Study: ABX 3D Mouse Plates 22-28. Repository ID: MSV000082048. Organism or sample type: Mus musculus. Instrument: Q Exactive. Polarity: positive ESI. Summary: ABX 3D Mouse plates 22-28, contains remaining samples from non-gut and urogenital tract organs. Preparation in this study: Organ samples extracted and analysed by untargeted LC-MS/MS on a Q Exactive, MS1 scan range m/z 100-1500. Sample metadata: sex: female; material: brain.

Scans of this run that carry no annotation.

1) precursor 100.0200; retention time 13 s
58.9331;6.01 / 58.9537;5.25 / 58.9982;51.11 / 59.9307;4.70 / 59.9409;13.07 /
59.9990;4.36 / 72.9374;5.04 / 77.0086;26.44 / 82.0139;100.00 / 83.0144;7.58 /
88.0043;5.91 / 89.0020;4.20

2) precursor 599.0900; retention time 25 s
52.9680;4.43 / 71.0465;5.43 / 183.8128;5.43 / 216.9785;71.19 / 217.9816;5.96 /
276.7719;5.82 / 302.0906;6.05 / 319.8547;6.03 / 335.0060;100.00 / 451.7931;5.89 /
467.0508;13.67 / 538.2480;6.34 / 562.2596;7.18

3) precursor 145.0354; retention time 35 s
72.0813;5.29 / 84.9598;11.09 / 97.0077;5.33 / 104.0088;4.90 / 121.9661;11.85 /
122.0193;100.00

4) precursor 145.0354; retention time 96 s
84.9598;12.78 / 97.0079;5.35 / 104.0085;4.16 / 121.9662;10.05 / 122.0193;100.00

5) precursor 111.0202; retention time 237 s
69.9342;8.97 / 70.9421;86.72 / 70.9581;21.17 / 77.9991;13.02 / 79.0179;4.43 /
87.0042;44.24 / 88.0043;100.00 / 88.9525;26.93 / 89.0020;23.36 / 97.0094;34.94 /
98.0074;10.14

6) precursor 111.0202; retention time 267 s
70.9421;43.07 / 70.9583;9.48 / 77.9990;14.40 / 87.0041;54.74 / 88.0043;100.00 /
88.9525;16.28 / 89.0019;21.64 / 97.0095;37.87 / 98.0073;10.05

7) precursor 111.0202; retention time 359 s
70.9421;11.07 / 77.9990;7.21 / 78.9991;4.05 / 87.0042;35.13 / 88.0043;100.00 /
89.0021;24.87 / 97.0096;33.59 / 98.0073;8.75

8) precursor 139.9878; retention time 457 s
57.9353;16.61 / 98.9613;9.61 / 116.9719;100.00 / 139.9879;5.16

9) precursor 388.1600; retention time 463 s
132.9953;9.53 / 142.9796;36.57 / 144.9956;22.52 / 155.9879;8.67 / 168.9957;9.58 /
171.0113;11.87 / 172.9901;23.93 / 176.9852;41.58 / 179.0161;9.38 / 185.0263;8.91 /
187.0060;20.46 / 188.9854;9.08 / 191.0009;100.00 / 192.0031;22.09 / 192.9969;22.34 /
195.0483;6.93 / 203.0018;7.12 / 205.0171;19.91 / 207.0106;10.98 / 211.0058;11.04 /
212.0077;6.77 / 213.0213;9.59 / 217.0165;22.31 / 219.0481;8.23 / 239.0381;10.53 /
279.0690;6.79 / 386.1472;6.80 / 388.1652;41.33

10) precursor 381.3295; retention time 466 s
115.8897;1.74 / 129.0478;15.95 / 131.0267;1.66 / 145.0429;17.48 / 363.3199;8.92 /
365.2955;2.42 / 381.3297;100.00

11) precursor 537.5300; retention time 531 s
171.9604;4.65 / 263.8232;4.81 / 281.2949;20.26 / 282.2788;100.00 / 283.2800;5.47 /
299.3055;21.67 / 399.2703;5.11

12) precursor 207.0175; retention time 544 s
115.9641;100.00 / 116.9723;4.84 / 133.9747;18.51 / 165.9911;7.25 / 184.0014;11.87

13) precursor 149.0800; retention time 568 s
66.0342;2.60 / 68.0502;3.13 / 93.0702;2.98 / 100.0114;2.71 / 105.0340;4.02 /
108.0559;2.81 / 109.0761;3.89 / 149.0824;100.00

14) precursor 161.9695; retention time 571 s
105.0334;89.18 / 119.9570;100.00 / 124.9809;67.72 / 133.0646;77.13

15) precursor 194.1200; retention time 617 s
53.9394;5.48 / 58.0658;12.08 / 105.1240;5.78 / 124.1267;6.04 / 135.0442;85.40 /
194.1170;100.00

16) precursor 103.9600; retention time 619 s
60.0812;18.26 / 62.9295;100.00

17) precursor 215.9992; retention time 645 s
87.9769;100.00 / 115.9648;7.02 / 173.9885;37.96

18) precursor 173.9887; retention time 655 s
118.9673;85.85 / 132.0808;100.00 / 133.0750;22.94

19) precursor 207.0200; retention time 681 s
115.9642;100.00 / 133.9749;16.37 / 165.9910;6.72 / 184.0018;10.15

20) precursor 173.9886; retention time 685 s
87.9771;27.87 / 93.1082;25.75 / 118.9677;100.00 / 132.0806;49.56 / 141.1224;30.43

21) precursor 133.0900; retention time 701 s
57.0386;4.32 / 64.9276;68.12 / 89.0020;60.84 / 89.0599;100.00 / 90.0009;7.68 /
98.0075;8.87 / 110.0598;7.04 / 117.9591;6.13 / 123.9646;56.01
